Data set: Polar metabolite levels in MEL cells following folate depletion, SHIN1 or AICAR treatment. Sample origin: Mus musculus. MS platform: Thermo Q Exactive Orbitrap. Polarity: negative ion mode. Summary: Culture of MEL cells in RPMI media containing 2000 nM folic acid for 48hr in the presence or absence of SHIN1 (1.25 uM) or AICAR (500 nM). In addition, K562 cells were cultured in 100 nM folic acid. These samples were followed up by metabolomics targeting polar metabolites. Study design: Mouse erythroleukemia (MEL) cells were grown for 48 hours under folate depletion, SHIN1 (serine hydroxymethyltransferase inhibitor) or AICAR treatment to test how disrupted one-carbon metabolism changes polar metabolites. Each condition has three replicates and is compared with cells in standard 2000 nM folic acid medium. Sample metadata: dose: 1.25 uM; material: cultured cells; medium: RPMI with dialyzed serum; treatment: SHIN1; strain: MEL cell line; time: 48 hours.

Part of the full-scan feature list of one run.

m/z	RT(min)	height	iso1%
170.046	2.77	1.9e5	-
371.060	2.77	1.2e5	-
365.072	2.77	1.0e5	-
118.998	2.77	7.8e4	-
288.036	2.77	6.1e4	-
253.046	2.79	4.2e5	12
242.030	2.79	3.7e5	15
271.057	2.79	2.3e5	-
226.072	2.79	1.8e5	-
272.041	2.79	1.8e5	-
224.020	2.79	1.8e5	-
169.062	2.79	1.4e5	-
320.098	2.79	1.3e5	-
210.004	2.79	1.2e5	-
139.999	2.79	8.7e4	-
397.099	2.79	7.5e4	-
191.056	2.79	5.6e4	-
208.061	2.82	5.5e4	-
214.072	2.84	1.1e5	-
111.020	2.87	1.8e5	-
133.050	2.87	1.1e5	-
187.044	2.87	1.1e5	-
290.051	2.87	1.0e5	-
366.068	2.89	4.9e5	-
193.062	2.89	1.8e5	-
102.019	2.89	1.5e5	-
873.673	2.89	1.3e5	60
391.069	2.89	6.3e4	-
317.015	2.89	5.7e4	-
332.062	2.91	6.9e5	-
346.078	2.91	4.5e5	26
207.051	2.91	1.7e5	-
958.521	2.91	1.5e5	-
243.051	2.91	1.4e5	-
410.094	2.91	9.0e4	-
158.082	2.91	8.8e4	-
224.031	2.91	8.5e4	-
394.062	2.91	8.2e4	-
318.046	2.91	7.1e4	-
200.020	2.94	8.1e5	8
98.025	2.94	5.8e5	-
199.025	2.94	3.0e5	-
360.093	2.94	2.6e5	-
413.084	2.94	2.6e5	23
449.074	2.94	2.3e5	20
168.975	2.94	1.4e5	-
165.030	2.94	8.4e4	-
363.075	2.94	8.1e4	-
240.996	2.94	7.3e4	-
342.046	2.94	6.8e4	-
334.974	2.94	5.8e4	-
98.996	2.96	7.4e5	-
229.046	2.96	4.0e5	10
418.080	2.96	3.7e5	-
233.030	2.96	2.3e5	-
362.073	2.96	1.2e5	-
358.078	2.96	1.0e5	-
312.055	2.96	7.8e4	-
142.998	2.99	6.2e5	-
959.023	2.99	1.3e5	74
417.084	2.99	1.1e5	-
327.083	2.99	8.1e4	-
255.025	2.99	6.2e4	-
101.061	3.01	7.2e5	7
335.025	3.01	3.7e5	-
411.078	3.01	2.0e5	-
72.009	3.01	1.1e5	-
205.027	3.01	9.0e4	-
337.077	3.01	6.3e4	-
273.025	3.03	8.6e5	12
311.052	3.03	5.6e5	-
189.051	3.03	1.8e5	-
166.051	3.03	1.5e5	-
129.023	3.03	7.5e4	-
258.025	3.03	6.5e4	-
361.088	3.03	6.4e4	-
387.076	3.03	6.0e4	-
546.090	3.03	5.6e4	-
123.056	3.06	4.8e5	-
515.051	3.06	2.6e5	18
96.009	3.06	2.3e5	-
379.051	3.06	2.2e5	-
386.986	3.06	2.2e5	-
241.012	3.06	2.1e5	-
256.057	3.06	1.3e5	-
100.012	3.06	1.2e5	-
164.035	3.06	5.7e4	-
500.085	3.06	5.5e4	-
309.009	3.08	9.1e5	9
101.032	3.08	9.0e5	-
155.046	3.08	5.5e5	-
83.014	3.08	4.4e5	-
333.063	3.08	4.4e5	-
230.035	3.08	4.4e5	-
291.035	3.08	3.8e5	14
861.121	3.08	3.1e5	34
308.012	3.08	2.5e5	-
349.058	3.08	2.3e5	-
289.017	3.08	2.0e5	-
268.031	3.08	1.4e5	-
